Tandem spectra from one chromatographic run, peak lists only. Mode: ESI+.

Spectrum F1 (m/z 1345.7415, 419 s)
|| ProductMz || abundance ||
|| 695.3599 || 100 ||
|| 696.3589 || 42 ||
|| 697.3806 || 25 ||
|| 359.2886 || 10 ||
|| 856.6514 || 10 ||
|| 691.3459 || 9 ||
|| 622.1023 || 9 ||
|| 694.0378 || 8 ||
|| 698.3754 || 8 ||
|| 675.3647 || 8 ||

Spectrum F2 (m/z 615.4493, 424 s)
|| ProductMz || abundance ||
|| 316.2247 || 100 ||
|| 300.2315 || 80 ||
|| 301.2399 || 33 ||
|| 153.1303 || 23 ||
|| 301.2722 || 21 ||
|| 176.0192 || 17 ||
|| 393.9768 || 17 ||
|| 341.3167 || 17 ||
|| 316.1888 || 17 ||
|| 155.1813 || 16 ||

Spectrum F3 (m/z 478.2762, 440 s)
|| ProductMz || abundance ||
|| 341.3059 || 100 ||
|| 478.2737 || 41 ||
|| 285.2803 || 16 ||
|| 310.3109 || 12 ||
|| 381.1214 || 11 ||
|| 83.0872 || 10 ||
|| 267.2758 || 10 ||
|| 199.1721 || 9 ||
|| 303.2904 || 8 ||
|| 419.2542 || 8 ||

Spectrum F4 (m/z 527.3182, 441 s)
|| ProductMz || abundance ||
|| 527.3191 || 100 ||
|| 211.1306 || 67 ||
|| 357.1878 || 43 ||
|| 381.2601 || 42 ||
|| 382.2644 || 26 ||
|| 184.0728 || 26 ||
|| 358.1910 || 14 ||
|| 383.2715 || 13 ||
|| 252.1551 || 11 ||
|| 341.3087 || 10 ||

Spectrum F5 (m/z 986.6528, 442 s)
|| ProductMz || abundance ||
|| 482.3227 || 100 ||
|| 483.3275 || 46 ||
|| 341.3039 || 30 ||
|| 464.3111 || 24 ||
|| 478.2757 || 11 ||
|| 465.3134 || 11 ||
|| 342.3070 || 9 ||
|| 421.2668 || 7 ||
|| 479.2833 || 6 ||
|| 527.3239 || 6 ||

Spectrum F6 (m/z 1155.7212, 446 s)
|| ProductMz || abundance ||
|| 359.2761 || 100 ||
|| 153.1279 || 59 ||
|| 360.2822 || 36 ||
|| 293.1219 || 36 ||
|| 171.1369 || 31 ||
|| 189.1501 || 29 ||
|| 341.2599 || 25 ||
|| 549.3004 || 25 ||
|| 527.3134 || 21 ||
|| 361.2841 || 20 ||

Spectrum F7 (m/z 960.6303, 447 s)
|| ProductMz || abundance ||
|| 455.2973 || 100 ||
|| 527.3174 || 35 ||
|| 456.3022 || 32 ||
|| 528.3183 || 16 ||
|| 455.3635 || 8 ||
|| 529.3292 || 6 ||
|| 457.3038 || 5 ||
|| 453.2776 || 5 ||
|| 663.2022 || 3 ||
|| 214.0478 || 3 ||

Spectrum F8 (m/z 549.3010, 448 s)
|| ProductMz || abundance ||
|| 379.1701 || 100 ||
|| 380.1756 || 16 ||
|| 111.1190 || 14 ||
|| 149.0207 || 14 ||
|| 233.1131 || 11 ||
|| 104.9928 || 9 ||
|| 380.2470 || 9 ||
|| 359.1948 || 8 ||
|| 547.0262 || 8 ||
|| 119.9286 || 8 ||

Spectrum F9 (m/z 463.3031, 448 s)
|| ProductMz || abundance ||
|| 463.3010 || 100 ||
|| 186.0860 || 14 ||
|| 269.2028 || 13 ||
|| 112.0430 || 13 ||
|| 171.1167 || 12 ||
|| 185.0759 || 12 ||
|| 349.2359 || 12 ||
|| 261.0081 || 12 ||
|| 207.0907 || 11 ||
|| 126.0881 || 11 ||

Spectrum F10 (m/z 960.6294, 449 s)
|| ProductMz || abundance ||
|| 455.2966 || 100 ||
|| 527.3188 || 38 ||
|| 456.3022 || 23 ||
|| 549.3093 || 10 ||
|| 666.2012 || 8 ||
|| 719.1631 || 8 ||
|| 454.9302 || 8 ||
|| 623.4968 || 7 ||
|| 228.1813 || 7 ||
|| 171.1324 || 7 ||

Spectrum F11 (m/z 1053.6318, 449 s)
|| ProductMz || abundance ||
|| 549.2996 || 100 ||
|| 550.3044 || 45 ||
|| 379.1661 || 15 ||
|| 553.4798 || 10 ||
|| 546.3544 || 10 ||
|| 904.5527 || 9 ||
|| 527.3168 || 9 ||
|| 549.4159 || 9 ||
|| 566.2922 || 8 ||
|| 357.1858 || 8 ||

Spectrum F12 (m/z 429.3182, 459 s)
|| ProductMz || abundance ||
|| 429.3178 || 100 ||
|| 181.0602 || 12 ||
|| 144.0804 || 11 ||
|| 130.0701 || 10 ||
|| 350.2897 || 10 ||
|| 177.0200 || 9 ||
|| 145.1082 || 9 ||
|| 172.9521 || 9 ||
|| 325.3164 || 9 ||
|| 212.2369 || 9 ||

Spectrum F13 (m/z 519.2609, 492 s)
|| ProductMz || abundance ||
|| 519.2596 || 100 ||
|| 363.1720 || 15 ||
|| 307.1138 || 7 ||
|| 252.0466 || 7 ||
|| 167.1431 || 5 ||
|| 257.9466 || 5 ||
|| 364.1833 || 5 ||
|| 461.3542 || 5 ||
|| 187.8797 || 5 ||
|| 310.2989 || 5 ||

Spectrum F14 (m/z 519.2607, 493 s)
|| ProductMz || abundance ||
|| 519.2593 || 100 ||
|| 363.1789 || 14 ||
|| 307.1071 || 14 ||
|| 419.2299 || 11 ||
|| 421.1736 || 9 ||
|| 95.0865 || 9 ||
|| 238.1364 || 9 ||
|| 252.1373 || 9 ||
|| 363.4111 || 8 ||
|| 407.1887 || 8 ||

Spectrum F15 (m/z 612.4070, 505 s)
|| ProductMz || abundance ||
|| 612.3998 || 100 ||
|| 157.1010 || 35 ||
|| 186.1225 || 25 ||
|| 233.1698 || 25 ||
|| 215.1461 || 21 ||
|| 353.2630 || 20 ||
|| 175.1371 || 20 ||
|| 447.2783 || 19 ||
|| 609.3444 || 19 ||
|| 390.2571 || 18 ||

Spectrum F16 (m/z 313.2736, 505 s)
|| ProductMz || abundance ||
|| 175.0643 || 100 ||
|| 188.0715 || 74 ||
|| 146.0589 || 58 ||
|| 186.0520 || 43 ||
|| 176.0681 || 32 ||
|| 189.0789 || 32 ||
|| 174.0512 || 25 ||
|| 118.0643 || 23 ||
|| 172.0777 || 21 ||
|| 154.0641 || 17 ||

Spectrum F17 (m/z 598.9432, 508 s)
|| ProductMz || abundance ||
|| 597.3579 || 100 ||
|| 117.0904 || 35 ||
|| 389.2523 || 23 ||
|| 447.2890 || 20 ||
|| 157.1094 || 19 ||
|| 233.1721 || 15 ||
|| 334.1676 || 15 ||
|| 596.3423 || 15 ||
|| 252.1659 || 14 ||
|| 336.2527 || 13 ||

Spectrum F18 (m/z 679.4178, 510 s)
|| ProductMz || abundance ||
|| 679.4172 || 100 ||
|| 324.1918 || 3 ||
|| 323.1869 || 2 ||
|| 416.1763 || 2 ||
|| 551.3224 || 2 ||
|| 547.3185 || 2 ||
|| 353.2682 || 1 ||
|| 528.3043 || 1 ||
|| 267.1213 || 1 ||
|| 401.2245 || 1 ||

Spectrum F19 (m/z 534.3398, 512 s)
|| ProductMz || abundance ||
|| 534.3387 || 100 ||
|| 422.2144 || 39 ||
|| 423.2148 || 15 ||
|| 479.2764 || 13 ||
|| 366.1497 || 10 ||
|| 424.2187 || 10 ||
|| 478.2726 || 7 ||
|| 335.2147 || 7 ||
|| 518.4309 || 7 ||
|| 105.0682 || 6 ||

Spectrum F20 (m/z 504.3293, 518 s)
|| ProductMz || abundance ||
|| 504.3270 || 100 ||
|| 197.0805 || 32 ||
|| 392.2051 || 31 ||
|| 236.1300 || 23 ||
|| 393.2052 || 21 ||
|| 181.1175 || 20 ||
|| 208.1335 || 16 ||
|| 444.3027 || 16 ||
|| 501.3671 || 16 ||
|| 123.0837 || 14 ||

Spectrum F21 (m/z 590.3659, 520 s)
|| ProductMz || abundance ||
|| 590.3661 || 100 ||
|| 530.3419 || 53 ||
|| 223.0978 || 29 ||
|| 235.1486 || 20 ||
|| 478.2403 || 19 ||
|| 280.1522 || 15 ||
|| 340.2144 || 11 ||
|| 235.1302 || 11 ||
|| 234.1485 || 11 ||
|| 205.0862 || 11 ||

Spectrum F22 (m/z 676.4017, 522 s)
|| ProductMz || abundance ||
|| 676.4046 || 100 ||
|| 184.0732 || 45 ||
|| 306.1709 || 33 ||
|| 288.1661 || 30 ||
|| 339.2892 || 29 ||
|| 495.2547 || 28 ||
|| 537.5051 || 25 ||
|| 307.1726 || 25 ||
|| 249.1122 || 23 ||
|| 551.3217 || 22 ||

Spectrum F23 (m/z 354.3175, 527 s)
|| ProductMz || abundance ||
|| 159.0709 || 100 ||
|| 81.0703 || 86 ||
|| 179.0490 || 76 ||
|| 184.0749 || 76 ||
|| 160.0741 || 75 ||
|| 205.0645 || 72 ||
|| 113.0784 || 71 ||
|| 140.9126 || 67 ||
|| 99.0661 || 66 ||
|| 264.2681 || 65 ||

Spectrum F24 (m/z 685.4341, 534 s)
|| ProductMz || abundance ||
|| 685.4356 || 100 ||
|| 184.0733 || 31 ||
|| 629.3984 || 18 ||
|| 436.2864 || 15 ||
|| 279.7110 || 14 ||
|| 608.4312 || 14 ||
|| 548.4730 || 12 ||
|| 609.3773 || 12 ||
|| 184.0966 || 12 ||
|| 295.1038 || 12 ||

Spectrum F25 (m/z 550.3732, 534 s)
|| ProductMz || abundance ||
|| 276.1602 || 100 ||
|| 378.2241 || 47 ||
|| 258.1498 || 46 ||
|| 550.3705 || 36 ||
|| 392.2461 || 29 ||
|| 217.1241 || 27 ||
|| 207.1393 || 24 ||
|| 336.1837 || 24 ||
|| 235.1346 || 23 ||
|| 379.2258 || 23 ||

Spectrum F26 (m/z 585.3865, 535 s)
|| ProductMz || abundance ||
|| 421.2560 || 100 ||
|| 585.3895 || 46 ||
|| 235.1315 || 46 ||
|| 397.3687 || 35 ||
|| 264.2690 || 34 ||
|| 281.1373 || 32 ||
|| 317.1885 || 29 ||
|| 205.1697 || 29 ||
|| 237.1162 || 28 ||
|| 293.1748 || 22 ||

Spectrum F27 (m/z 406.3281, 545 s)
|| ProductMz || abundance ||
|| 250.1747 || 100 ||
|| 360.3273 || 98 ||
|| 406.3293 || 89 ||
|| 68.9447 || 87 ||
|| 223.0486 || 71 ||
|| 132.1021 || 69 ||
|| 107.0848 || 67 ||
|| 195.1086 || 67 ||
|| 182.0865 || 65 ||
|| 184.0729 || 65 ||

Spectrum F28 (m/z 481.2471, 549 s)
|| ProductMz || abundance ||
|| 481.2458 || 100 ||
|| 171.0776 || 21 ||
|| 478.3871 || 19 ||
|| 93.0717 || 15 ||
|| 138.1302 || 15 ||
|| 190.9741 || 15 ||
|| 479.3206 || 15 ||
|| 341.3074 || 15 ||
|| 151.1442 || 14 ||
|| 250.1433 || 14 ||

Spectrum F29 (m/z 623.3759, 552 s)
|| ProductMz || abundance ||
|| 264.2676 || 100 ||
|| 623.3759 || 75 ||
|| 540.0060 || 57 ||
|| 282.2798 || 27 ||
|| 239.0919 || 26 ||
|| 298.1673 || 23 ||
|| 477.9796 || 23 ||
|| 240.0967 || 19 ||
|| 476.0054 || 18 ||
|| 340.1739 || 17 ||

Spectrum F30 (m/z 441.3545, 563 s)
|| ProductMz || abundance ||
|| 441.3564 || 100 ||
|| 120.0833 || 18 ||
|| 326.3034 || 17 ||
|| 202.0866 || 11 ||
|| 264.0874 || 11 ||
|| 94.0678 || 11 ||
|| 255.7997 || 11 ||
|| 270.2804 || 10 ||
|| 325.1339 || 10 ||
|| 123.1214 || 9 ||

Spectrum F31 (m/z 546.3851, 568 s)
|| ProductMz || abundance ||
|| 183.0650 || 100 ||
|| 185.0812 || 100 ||
|| 139.0747 || 75 ||
|| 544.3579 || 65 ||
|| 434.2527 || 63 ||
|| 165.0550 || 51 ||
|| 544.4323 || 45 ||
|| 543.4186 || 41 ||
|| 167.0712 || 37 ||
|| 184.0710 || 33 ||

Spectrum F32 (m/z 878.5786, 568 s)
|| ProductMz || abundance ||
|| 471.2370 || 100 ||
|| 527.2997 || 84 ||
|| 637.3043 || 59 ||
|| 415.1738 || 50 ||
|| 528.3003 || 45 ||
|| 581.2338 || 43 ||
|| 416.1775 || 32 ||
|| 583.3624 || 29 ||
|| 563.2233 || 27 ||
|| 693.3580 || 26 ||

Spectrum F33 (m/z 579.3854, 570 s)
|| ProductMz || abundance ||
|| 579.3818 || 100 ||
|| 577.3684 || 56 ||
|| 465.2426 || 47 ||
|| 264.2665 || 31 ||
|| 467.2604 || 25 ||
|| 449.2476 || 16 ||
|| 466.2424 || 16 ||
|| 181.0898 || 15 ||
|| 113.1102 || 15 ||
|| 317.1828 || 14 ||

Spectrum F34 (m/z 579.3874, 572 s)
|| ProductMz || abundance ||
|| 579.3889 || 100 ||
|| 577.3701 || 37 ||
|| 537.3054 || 34 ||
|| 465.2519 || 28 ||
|| 238.1061 || 25 ||
|| 177.0942 || 20 ||
|| 282.2794 || 19 ||
|| 449.2472 || 19 ||
|| 87.0455 || 19 ||
|| 265.2460 || 16 ||

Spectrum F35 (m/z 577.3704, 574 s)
|| ProductMz || abundance ||
|| 537.3098 || 100 ||
|| 538.3142 || 60 ||
|| 577.3670 || 23 ||
|| 403.2012 || 16 ||
|| 419.2373 || 12 ||
|| 466.2553 || 12 ||
|| 404.2061 || 11 ||
|| 539.3314 || 10 ||
|| 348.1779 || 10 ||
|| 459.2656 || 10 ||

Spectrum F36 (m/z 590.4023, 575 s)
|| ProductMz || abundance ||
|| 590.4009 || 100 ||
|| 478.2759 || 23 ||
|| 309.2005 || 16 ||
|| 310.3099 || 16 ||
|| 588.3892 || 15 ||
|| 177.0893 || 14 ||
|| 163.1456 || 13 ||
|| 332.1537 || 11 ||
|| 89.0618 || 11 ||
|| 337.2305 || 11 ||

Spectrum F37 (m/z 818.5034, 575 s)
|| ProductMz || abundance ||
|| 184.0736 || 100 ||
|| 818.5015 || 30 ||
|| 185.0774 || 8 ||
|| 260.1610 || 4 ||
|| 125.0012 || 4 ||
|| 415.2999 || 4 ||
|| 816.4998 || 4 ||
|| 757.4846 || 3 ||
|| 333.1847 || 3 ||
|| 332.1878 || 3 ||

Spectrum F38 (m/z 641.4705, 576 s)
|| ProductMz || abundance ||
|| 280.1544 || 100 ||
|| 234.1483 || 49 ||
|| 477.3177 || 33 ||
|| 262.1449 || 24 ||
|| 281.1567 || 18 ||
|| 207.1359 || 16 ||
|| 586.4088 || 14 ||
|| 478.3209 || 13 ||
|| 235.1539 || 12 ||
|| 584.3909 || 10 ||

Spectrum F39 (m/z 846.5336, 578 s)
|| ProductMz || abundance ||
|| 846.5313 || 100 ||
|| 184.0739 || 54 ||
|| 844.5268 || 24 ||
|| 843.5269 || 12 ||
|| 784.4935 || 9 ||
|| 406.1888 || 8 ||
|| 137.0601 || 8 ||
|| 463.2378 || 7 ||
|| 242.2928 || 7 ||
|| 807.9921 || 7 ||

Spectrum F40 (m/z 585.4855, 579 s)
|| ProductMz || abundance ||
|| 585.4841 || 100 ||
|| 305.2476 || 18 ||
|| 265.2687 || 18 ||
|| 303.2249 || 13 ||
|| 260.1675 || 10 ||
|| 130.1720 || 9 ||
|| 194.1331 || 9 ||
|| 121.1005 || 8 ||
|| 177.1314 || 8 ||
|| 202.0952 || 8 ||

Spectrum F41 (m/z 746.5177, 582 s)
|| ProductMz || abundance ||
|| 215.1505 || 100 ||
|| 117.0894 || 84 ||
|| 233.1749 || 83 ||
|| 186.1215 || 62 ||
|| 605.5488 || 57 ||
|| 184.0712 || 48 ||
|| 288.1950 || 47 ||
|| 175.1338 || 43 ||
|| 157.1041 || 40 ||
|| 99.0820 || 35 ||

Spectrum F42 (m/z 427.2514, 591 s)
|| ProductMz || abundance ||
|| 179.0009 || 100 ||
|| 194.9961 || 84 ||
|| 197.0124 || 66 ||
|| 164.9849 || 65 ||
|| 214.9889 || 59 ||
|| 229.0018 || 54 ||
|| 180.9826 || 51 ||
|| 213.0085 || 49 ||
|| 196.9754 || 39 ||
|| 210.9894 || 38 ||

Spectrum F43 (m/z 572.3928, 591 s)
|| ProductMz || abundance ||
|| 572.3935 || 100 ||
|| 248.1285 || 48 ||
|| 460.2647 || 29 ||
|| 512.3698 || 28 ||
|| 400.2461 || 18 ||
|| 220.1329 || 14 ||
|| 221.0449 || 13 ||
|| 266.1383 || 12 ||
|| 221.1118 || 11 ||
|| 202.1221 || 11 ||

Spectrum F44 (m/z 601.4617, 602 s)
|| ProductMz || abundance ||
|| 601.4631 || 100 ||
|| 421.2526 || 21 ||
|| 264.2766 || 16 ||
|| 217.1181 || 16 ||
|| 123.1168 || 11 ||
|| 468.9081 || 11 ||
|| 288.1905 || 10 ||
|| 119.0809 || 10 ||
|| 193.1503 || 9 ||
|| 209.1551 || 9 ||

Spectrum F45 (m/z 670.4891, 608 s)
|| ProductMz || abundance ||
|| 294.1327 || 100 ||
|| 391.2760 || 38 ||
|| 248.1234 || 32 ||
|| 335.2175 || 32 ||
|| 421.2522 || 32 ||
|| 264.2717 || 27 ||
|| 350.1922 || 26 ||
|| 266.1404 || 23 ||
|| 396.2756 || 22 ||
|| 164.0700 || 21 ||

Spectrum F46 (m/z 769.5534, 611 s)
|| ProductMz || abundance ||
|| 334.1656 || 100 ||
|| 408.2353 || 75 ||
|| 352.1756 || 61 ||
|| 767.5138 || 39 ||
|| 335.1680 || 34 ||
|| 306.1694 || 32 ||
|| 334.2020 || 27 ||
|| 713.4706 || 25 ||
|| 288.1584 || 24 ||
|| 332.1482 || 24 ||

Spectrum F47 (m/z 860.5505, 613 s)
|| ProductMz || abundance ||
|| 860.5441 || 100 ||
|| 471.2349 || 36 ||
|| 858.5339 || 35 ||
|| 688.4794 || 29 ||
|| 800.5298 || 19 ||
|| 378.1956 || 19 ||
|| 184.0739 || 16 ||
|| 415.1860 || 15 ||
|| 283.0167 || 14 ||
|| 675.3416 || 14 ||

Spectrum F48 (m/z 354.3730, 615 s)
|| ProductMz || abundance ||
|| 354.3724 || 100 ||
|| 284.2924 || 45 ||
|| 264.2674 || 35 ||
|| 184.0725 || 32 ||
|| 125.0022 || 26 ||
|| 96.0933 || 23 ||
|| 285.2970 || 22 ||
|| 172.1245 || 21 ||
|| 130.1265 || 19 ||
|| 96.0797 || 17 ||

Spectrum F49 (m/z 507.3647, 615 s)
|| ProductMz || abundance ||
|| 507.3630 || 100 ||
|| 395.2392 || 16 ||
|| 211.0621 || 15 ||
|| 393.2227 || 15 ||
|| 458.2772 || 15 ||
|| 472.3457 || 11 ||
|| 129.1329 || 11 ||
|| 447.3429 || 11 ||
|| 193.0470 || 11 ||
|| 197.1158 || 10 ||

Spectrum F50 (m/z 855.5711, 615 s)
|| ProductMz || abundance ||
|| 855.5703 || 100 ||
|| 415.2242 || 29 ||
|| 852.5307 || 27 ||
|| 219.1719 || 19 ||
|| 572.3906 || 17 ||
|| 416.2267 || 14 ||
|| 725.5580 || 14 ||
|| 516.3432 || 13 ||
|| 341.2174 || 13 ||
|| 793.5832 || 12 ||

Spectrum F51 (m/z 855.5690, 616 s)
|| ProductMz || abundance ||
|| 855.5692 || 100 ||
|| 415.2242 || 41 ||
|| 434.2332 || 24 ||
|| 433.2353 || 17 ||
|| 416.2232 || 16 ||
|| 852.5337 || 15 ||
|| 405.2297 || 14 ||
|| 507.2979 || 14 ||
|| 471.2918 || 13 ||
|| 477.3216 || 12 ||

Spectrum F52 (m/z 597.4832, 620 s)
|| ProductMz || abundance ||
|| 264.1232 || 100 ||
|| 488.2982 || 58 ||
|| 192.1367 || 45 ||
|| 262.1065 || 37 ||
|| 265.1265 || 30 ||
|| 282.1324 || 27 ||
|| 236.1249 || 27 ||
|| 190.1235 || 23 ||
|| 376.1742 || 18 ||
|| 220.0961 || 17 ||

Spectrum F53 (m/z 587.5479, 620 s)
|| ProductMz || abundance ||
|| 587.5432 || 100 ||
|| 223.0941 || 28 ||
|| 211.0591 || 23 ||
|| 585.4769 || 19 ||
|| 195.0672 || 16 ||
|| 304.1594 || 16 ||
|| 209.0849 || 14 ||
|| 156.0766 || 13 ||
|| 177.0890 || 12 ||
|| 531.3757 || 12 ||

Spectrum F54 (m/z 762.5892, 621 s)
|| ProductMz || abundance ||
|| 184.0733 || 100 ||
|| 762.5831 || 39 ||
|| 185.0756 || 15 ||
|| 317.2299 || 15 ||
|| 389.2104 || 14 ||
|| 184.1025 || 13 ||
|| 650.4611 || 11 ||
|| 625.5198 || 11 ||
|| 621.4883 || 11 ||
|| 308.1497 || 11 ||

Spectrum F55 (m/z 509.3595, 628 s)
|| ProductMz || abundance ||
|| 509.3573 || 100 ||
|| 256.2609 || 16 ||
|| 507.3267 || 11 ||
|| 229.2365 || 11 ||
|| 111.0813 || 10 ||
|| 115.0763 || 10 ||
|| 316.2913 || 10 ||
|| 426.8016 || 9 ||
|| 397.2381 || 9 ||
|| 385.2272 || 9 ||

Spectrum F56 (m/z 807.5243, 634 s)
|| ProductMz || abundance ||
|| 807.5248 || 100 ||
|| 805.5072 || 34 ||
|| 184.0747 || 26 ||
|| 747.5107 || 22 ||
|| 805.5172 || 18 ||
|| 745.4568 || 18 ||
|| 388.2513 || 16 ||
|| 746.4851 || 16 ||
|| 260.1693 || 15 ||
|| 200.1276 || 15 ||

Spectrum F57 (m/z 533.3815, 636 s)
|| ProductMz || abundance ||
|| 282.2779 || 100 ||
|| 533.3802 || 30 ||
|| 281.2976 || 24 ||
|| 299.3037 || 18 ||
|| 266.1744 || 10 ||
|| 378.2982 || 8 ||
|| 310.3083 || 8 ||
|| 531.3865 || 8 ||
|| 421.2529 || 7 ||
|| 530.4117 || 7 ||

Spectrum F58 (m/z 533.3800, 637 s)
|| ProductMz || abundance ||
|| 282.2779 || 100 ||
|| 533.3761 || 60 ||
|| 281.2927 || 44 ||
|| 299.3037 || 38 ||
|| 378.2974 || 30 ||
|| 531.3124 || 25 ||
|| 379.3033 || 16 ||
|| 310.3021 || 16 ||
|| 266.1719 || 16 ||
|| 421.2584 || 14 ||

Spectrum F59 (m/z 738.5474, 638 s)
|| ProductMz || abundance ||
|| 738.5475 || 100 ||
|| 735.4373 || 8 ||
|| 184.0766 || 8 ||
|| 736.4513 || 6 ||
|| 735.4730 || 6 ||
|| 599.4998 || 5 ||
|| 313.2672 || 4 ||
|| 239.2373 || 3 ||
|| 576.5109 || 3 ||
|| 165.1779 || 3 ||

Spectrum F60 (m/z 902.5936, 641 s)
|| ProductMz || abundance ||
|| 902.5912 || 100 ||
|| 900.5661 || 33 ||
|| 149.0567 || 21 ||
|| 261.1665 || 19 ||
|| 407.1800 || 18 ||
|| 410.2101 || 17 ||
|| 464.3515 || 15 ||
|| 103.0766 || 15 ||
|| 424.2177 || 13 ||
|| 348.1250 || 13 ||

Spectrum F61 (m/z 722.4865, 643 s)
|| ProductMz || abundance ||
|| 722.4852 || 100 ||
|| 666.4830 || 68 ||
|| 249.0725 || 65 ||
|| 719.4686 || 64 ||
|| 542.4901 || 57 ||
|| 267.0853 || 49 ||
|| 720.4667 || 46 ||
|| 543.4882 || 38 ||
|| 268.0898 || 37 ||
|| 120.9711 || 37 ||

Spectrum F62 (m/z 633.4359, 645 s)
|| ProductMz || abundance ||
|| 633.4349 || 100 ||
|| 264.2684 || 53 ||
|| 521.3087 || 30 ||
|| 409.1808 || 18 ||
|| 631.4023 || 12 ||
|| 339.2919 || 12 ||
|| 265.2727 || 10 ||
|| 282.2767 || 10 ||
|| 311.1829 || 9 ||
|| 213.0810 || 9 ||

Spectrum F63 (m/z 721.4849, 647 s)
|| ProductMz || abundance ||
|| 721.4810 || 100 ||
|| 719.4731 || 92 ||
|| 267.0853 || 64 ||
|| 542.4849 || 33 ||
|| 184.0743 || 29 ||
|| 301.1621 || 27 ||
|| 577.5173 || 27 ||
|| 547.3197 || 23 ||
|| 718.5498 || 22 ||
|| 666.4732 || 22 ||

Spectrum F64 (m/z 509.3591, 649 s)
|| ProductMz || abundance ||
|| 509.3573 || 100 ||
|| 397.2354 || 42 ||
|| 285.1076 || 15 ||
|| 398.2368 || 13 ||
|| 301.2138 || 7 ||
|| 198.1776 || 7 ||
|| 469.3336 || 6 ||
|| 399.2593 || 6 ||
|| 102.0863 || 6 ||
|| 218.1300 || 6 ||

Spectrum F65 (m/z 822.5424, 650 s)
|| ProductMz || abundance ||
|| 820.5441 || 100 ||
|| 822.5412 || 90 ||
|| 819.5984 || 60 ||
|| 819.5286 || 57 ||
|| 283.1156 || 56 ||
|| 818.5647 || 38 ||
|| 761.5237 || 34 ||
|| 281.1069 || 31 ||
|| 265.0986 || 26 ||
|| 524.3497 || 24 ||

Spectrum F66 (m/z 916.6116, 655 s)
|| ProductMz || abundance ||
|| 916.6078 || 100 ||
|| 914.6011 || 29 ||
|| 378.1960 || 16 ||
|| 856.5809 || 14 ||
|| 914.6595 || 11 ||
|| 379.1950 || 10 ||
|| 424.1647 || 10 ||
|| 128.0957 || 9 ||
|| 256.2571 || 9 ||
|| 314.1836 || 9 ||

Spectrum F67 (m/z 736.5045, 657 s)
|| ProductMz || abundance ||
|| 734.5126 || 100 ||
|| 736.5060 || 98 ||
|| 733.4862 || 78 ||
|| 239.0916 || 38 ||
|| 184.0711 || 34 ||
|| 195.0996 || 30 ||
|| 675.4710 || 28 ||
|| 257.0980 || 27 ||
|| 240.0912 || 25 ||
|| 221.0800 || 19 ||

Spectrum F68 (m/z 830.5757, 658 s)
|| ProductMz || abundance ||
|| 830.5746 || 100 ||
|| 828.5598 || 22 ||
|| 770.5490 || 16 ||
|| 87.0447 || 12 ||
|| 334.1705 || 12 ||
|| 775.5460 || 11 ||
|| 339.1066 || 11 ||
|| 335.1716 || 9 ||
|| 69.0654 || 6 ||
|| 305.1008 || 6 ||

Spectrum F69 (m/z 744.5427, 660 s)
|| ProductMz || abundance ||
|| 744.5327 || 100 ||
|| 369.1531 || 47 ||
|| 605.5732 || 36 ||
|| 741.5920 || 36 ||
|| 283.2497 || 34 ||
|| 645.3616 || 34 ||
|| 132.1000 || 33 ||
|| 200.1134 || 33 ||
|| 253.1013 || 32 ||
|| 331.0968 || 31 ||

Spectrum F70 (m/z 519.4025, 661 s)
|| ProductMz || abundance ||
|| 519.3969 || 100 ||
|| 260.1693 || 18 ||
|| 87.0455 || 15 ||
|| 517.2898 || 15 ||
|| 286.1768 || 15 ||
|| 501.5216 || 15 ||
|| 264.2672 || 13 ||
|| 281.2893 || 12 ||
|| 403.1202 || 12 ||
|| 516.3565 || 12 ||

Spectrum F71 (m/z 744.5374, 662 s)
|| ProductMz || abundance ||
|| 744.5400 || 100 ||
|| 633.4290 || 22 ||
|| 576.3821 || 16 ||
|| 295.0818 || 15 ||
|| 601.5181 || 13 ||
|| 632.4191 || 13 ||
|| 742.5271 || 13 ||
|| 269.0993 || 13 ||
|| 260.1129 || 11 ||
|| 369.0989 || 11 ||

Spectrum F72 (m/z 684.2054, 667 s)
|| ProductMz || abundance ||
|| 359.0273 || 100 ||
|| 355.0710 || 90 ||
|| 429.0922 || 57 ||
|| 341.0184 || 56 ||
|| 149.0443 || 55 ||
|| 299.0615 || 50 ||
|| 356.0714 || 49 ||
|| 239.0999 || 47 ||
|| 281.0530 || 39 ||
|| 430.0944 || 36 ||

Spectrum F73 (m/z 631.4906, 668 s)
|| ProductMz || abundance ||
|| 629.4777 || 100 ||
|| 631.4896 || 92 ||
|| 213.0757 || 28 ||
|| 214.0796 || 26 ||
|| 363.3169 || 17 ||
|| 139.1228 || 17 ||
|| 195.0643 || 16 ||
|| 291.1952 || 16 ||
|| 211.0948 || 16 ||
|| 629.5292 || 15 ||

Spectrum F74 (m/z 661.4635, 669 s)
|| ProductMz || abundance ||
|| 661.4660 || 100 ||
|| 550.3711 || 20 ||
|| 658.4989 || 18 ||
|| 231.1758 || 16 ||
|| 551.3326 || 14 ||
|| 272.0971 || 14 ||
|| 477.3196 || 13 ||
|| 87.0473 || 12 ||
|| 279.1926 || 12 ||
|| 465.5443 || 12 ||

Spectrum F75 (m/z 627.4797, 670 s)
|| ProductMz || abundance ||
|| 213.0733 || 100 ||
|| 211.0625 || 30 ||
|| 239.0485 || 29 ||
|| 166.0734 || 25 ||
|| 625.3974 || 23 ||
|| 121.0655 || 19 ||
|| 215.0816 || 19 ||
|| 231.0804 || 18 ||
|| 515.3217 || 18 ||
|| 258.9312 || 18 ||

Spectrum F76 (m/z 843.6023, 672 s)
|| ProductMz || abundance ||
|| 843.6043 || 100 ||
|| 117.0917 || 24 ||
|| 319.2006 || 18 ||
|| 203.1276 || 17 ||
|| 200.1360 || 14 ||
|| 783.5898 || 13 ||
|| 351.1890 || 13 ||
|| 559.5246 || 13 ||
|| 253.1804 || 12 ||
|| 322.2229 || 12 ||

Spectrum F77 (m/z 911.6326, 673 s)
|| ProductMz || abundance ||
|| 911.6289 || 100 ||
|| 909.5706 || 43 ||
|| 415.2258 || 33 ||
|| 739.4802 || 20 ||
|| 679.4632 || 18 ||
|| 288.1924 || 17 ||
|| 748.5620 || 16 ||
|| 681.3713 || 15 ||
|| 697.5466 || 15 ||
|| 416.2266 || 15 ||

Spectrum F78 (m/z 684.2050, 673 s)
|| ProductMz || abundance ||
|| 359.0298 || 100 ||
|| 355.0696 || 78 ||
|| 429.0891 || 78 ||
|| 239.0956 || 60 ||
|| 360.0289 || 44 ||
|| 225.0441 || 44 ||
|| 430.0894 || 43 ||
|| 299.0623 || 37 ||
|| 341.0182 || 34 ||
|| 149.0457 || 33 ||

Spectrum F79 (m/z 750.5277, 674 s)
|| ProductMz || abundance ||
|| 748.5247 || 100 ||
|| 747.5055 || 90 ||
|| 269.1007 || 44 ||
|| 251.0916 || 35 ||
|| 750.5272 || 33 ||
|| 746.5457 || 31 ||
|| 688.5096 || 22 ||
|| 253.1049 || 16 ||
|| 687.4836 || 14 ||
|| 689.5089 || 13 ||

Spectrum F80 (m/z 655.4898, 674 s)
|| ProductMz || abundance ||
|| 655.4875 || 100 ||
|| 477.3148 || 24 ||
|| 432.2458 || 17 ||
|| 480.3665 || 17 ||
|| 204.1722 || 16 ||
|| 286.2153 || 16 ||
|| 544.3610 || 16 ||
|| 317.2068 || 15 ||
|| 320.2460 || 14 ||
|| 588.5251 || 14 ||

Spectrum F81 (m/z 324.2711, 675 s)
|| ProductMz || abundance ||
|| 324.2736 || 100 ||
|| 86.9491 || 15 ||
|| 212.0694 || 14 ||
|| 120.0398 || 14 ||
|| 189.1466 || 13 ||
|| 196.0820 || 13 ||
|| 112.0410 || 13 ||
|| 266.1203 || 13 ||
|| 99.0165 || 12 ||
|| 86.0064 || 11 ||

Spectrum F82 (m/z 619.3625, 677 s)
|| ProductMz || abundance ||
|| 619.3634 || 100 ||
|| 147.1194 || 41 ||
|| 617.6089 || 40 ||
|| 573.3510 || 39 ||
|| 284.8205 || 37 ||
|| 573.5712 || 35 ||
|| 264.2658 || 35 ||
|| 518.0096 || 34 ||
|| 540.0048 || 33 ||
|| 236.2383 || 33 ||

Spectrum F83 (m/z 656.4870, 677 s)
|| ProductMz || abundance ||
|| 656.4878 || 100 ||
|| 373.2346 || 35 ||
|| 477.3141 || 31 ||
|| 546.3763 || 26 ||
|| 432.2376 || 26 ||
|| 544.3650 || 25 ||
|| 339.2823 || 20 ||
|| 375.2473 || 20 ||
|| 237.1559 || 20 ||
|| 374.2413 || 19 ||

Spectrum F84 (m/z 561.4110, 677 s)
|| ProductMz || abundance ||
|| 559.5134 || 100 ||
|| 561.4078 || 76 ||
|| 449.2849 || 42 ||
|| 559.3782 || 38 ||
|| 310.3109 || 25 ||
|| 337.1643 || 19 ||
|| 132.0519 || 13 ||
|| 299.3069 || 13 ||
|| 516.3192 || 13 ||
|| 107.0848 || 13 ||

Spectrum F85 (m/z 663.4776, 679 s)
|| ProductMz || abundance ||
|| 661.4641 || 100 ||
|| 663.4763 || 32 ||
|| 549.3356 || 22 ||
|| 297.2029 || 16 ||
|| 601.4357 || 12 ||
|| 283.2629 || 11 ||
|| 279.1960 || 11 ||
|| 550.3581 || 10 ||
|| 660.5074 || 10 ||
|| 264.2698 || 10 ||

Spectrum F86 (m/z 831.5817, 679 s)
|| ProductMz || abundance ||
|| 831.5786 || 100 ||
|| 828.5551 || 80 ||
|| 829.5805 || 68 ||
|| 768.5411 || 57 ||
|| 87.0445 || 34 ||
|| 702.4899 || 33 ||
|| 769.5113 || 32 ||
|| 770.5759 || 31 ||
|| 295.1170 || 29 ||
|| 503.1563 || 29 ||

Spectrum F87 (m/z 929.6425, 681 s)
|| ProductMz || abundance ||
|| 929.6395 || 100 ||
|| 869.6012 || 19 ||
|| 873.6487 || 16 ||
|| 755.6890 || 14 ||
|| 842.4683 || 14 ||
|| 304.1496 || 14 ||
|| 679.4420 || 13 ||
|| 131.1057 || 13 ||
|| 357.2007 || 13 ||
|| 393.2353 || 13 ||

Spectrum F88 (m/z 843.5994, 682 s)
|| ProductMz || abundance ||
|| 843.5989 || 100 ||
|| 761.5969 || 18 ||
|| 784.5848 || 17 ||
|| 380.1797 || 16 ||
|| 783.5835 || 16 ||
|| 288.1890 || 13 ||
|| 674.5960 || 13 ||
|| 157.1288 || 12 ||
|| 346.1722 || 11 ||
|| 603.0193 || 11 ||

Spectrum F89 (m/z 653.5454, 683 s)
|| ProductMz || abundance ||
|| 264.1234 || 100 ||
|| 544.3580 || 58 ||
|| 225.0752 || 41 ||
|| 282.1335 || 34 ||
|| 546.3717 || 25 ||
|| 262.1071 || 25 ||
|| 264.2673 || 22 ||
|| 265.1286 || 19 ||
|| 280.1161 || 16 ||
|| 192.1378 || 13 ||

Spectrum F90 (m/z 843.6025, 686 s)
|| ProductMz || abundance ||
|| 843.6067 || 100 ||
|| 761.6065 || 32 ||
|| 784.5792 || 24 ||
|| 783.5797 || 23 ||
|| 782.5372 || 20 ||
|| 339.1154 || 16 ||
|| 319.2288 || 15 ||
|| 284.1234 || 14 ||
|| 87.0438 || 14 ||
|| 367.2108 || 14 ||

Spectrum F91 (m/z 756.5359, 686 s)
|| ProductMz || abundance ||
|| 756.5353 || 100 ||
|| 320.1512 || 32 ||
|| 754.5754 || 24 ||
|| 184.0772 || 15 ||
|| 696.5046 || 15 ||
|| 87.0433 || 15 ||
|| 697.5123 || 15 ||
|| 188.0816 || 14 ||
|| 753.5756 || 14 ||
|| 661.6221 || 13 ||

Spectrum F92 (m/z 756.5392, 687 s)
|| ProductMz || abundance ||
|| 756.5428 || 100 ||
|| 320.1554 || 21 ||
|| 184.0737 || 19 ||
|| 753.5698 || 19 ||
|| 302.1320 || 17 ||
|| 293.0586 || 10 ||
|| 233.1810 || 10 ||
|| 100.0798 || 10 ||
|| 589.0040 || 10 ||
|| 341.1184 || 9 ||

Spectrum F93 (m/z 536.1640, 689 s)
|| ProductMz || abundance ||
|| 282.2777 || 100 ||
|| 264.2693 || 71 ||
|| 281.0464 || 43 ||
|| 239.0938 || 35 ||
|| 262.2539 || 32 ||
|| 299.0637 || 31 ||
|| 344.9782 || 26 ||
|| 149.0398 || 25 ||
|| 301.0582 || 25 ||
|| 283.2878 || 20 ||

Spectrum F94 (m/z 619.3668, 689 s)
|| ProductMz || abundance ||
|| 619.3654 || 100 ||
|| 282.2813 || 53 ||
|| 477.9897 || 26 ||
|| 264.2665 || 25 ||
|| 617.3860 || 21 ||
|| 252.2637 || 20 ||
|| 616.6161 || 19 ||
|| 260.1609 || 18 ||
|| 615.5553 || 18 ||
|| 124.0827 || 17 ||

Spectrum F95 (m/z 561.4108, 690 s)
|| ProductMz || abundance ||
|| 561.4080 || 100 ||
|| 559.3807 || 98 ||
|| 449.2821 || 67 ||
|| 559.5181 || 62 ||
|| 338.1674 || 43 ||
|| 515.3220 || 32 ||
|| 559.6010 || 31 ||
|| 451.3023 || 28 ||
|| 337.1585 || 26 ||
|| 559.4420 || 25 ||

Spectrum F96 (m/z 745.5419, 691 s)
|| ProductMz || abundance ||
|| 745.5355 || 100 ||
|| 688.5120 || 84 ||
|| 743.5323 || 79 ||
|| 742.5172 || 70 ||
|| 667.5320 || 55 ||
|| 307.1878 || 55 ||
|| 743.6315 || 51 ||
|| 554.3999 || 50 ||
|| 666.5301 || 49 ||
|| 264.1600 || 49 ||

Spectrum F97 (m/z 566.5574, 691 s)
|| ProductMz || abundance ||
|| 264.2690 || 100 ||
|| 310.3094 || 39 ||
|| 211.0874 || 29 ||
|| 282.2785 || 24 ||
|| 309.3204 || 21 ||
|| 265.2718 || 19 ||
|| 153.0933 || 14 ||
|| 224.2287 || 14 ||
|| 564.5302 || 13 ||
|| 232.7530 || 12 ||

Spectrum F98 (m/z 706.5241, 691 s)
|| ProductMz || abundance ||
|| 184.0741 || 100 ||
|| 706.5203 || 40 ||
|| 260.1669 || 33 ||
|| 101.0712 || 12 ||
|| 185.0789 || 12 ||
|| 550.4058 || 10 ||
|| 190.8642 || 9 ||
|| 409.2813 || 9 ||
|| 595.3975 || 8 ||
|| 203.1390 || 8 ||

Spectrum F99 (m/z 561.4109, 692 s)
|| ProductMz || abundance ||
|| 559.3745 || 100 ||
|| 449.2880 || 72 ||
|| 559.5139 || 61 ||
|| 515.3338 || 46 ||
|| 561.4100 || 40 ||
|| 264.2698 || 34 ||
|| 525.8298 || 23 ||
|| 451.2935 || 21 ||
|| 493.4117 || 20 ||
|| 327.3344 || 20 ||

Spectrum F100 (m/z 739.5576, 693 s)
|| ProductMz || abundance ||
|| 739.5599 || 100 ||
|| 575.4307 || 90 ||
|| 576.4359 || 40 ||
|| 599.4982 || 33 ||
|| 120.9672 || 32 ||
|| 577.4377 || 31 ||
|| 164.0071 || 26 ||
|| 302.2128 || 23 ||
|| 570.3727 || 21 ||
|| 548.0964 || 21 ||

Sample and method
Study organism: Homo sapiens
Mass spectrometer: maXis
Preparation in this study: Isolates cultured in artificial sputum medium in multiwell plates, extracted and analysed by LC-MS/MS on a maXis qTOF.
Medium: artificial sputum medium
Material: culture
Dataset: CF Strains ASM Media
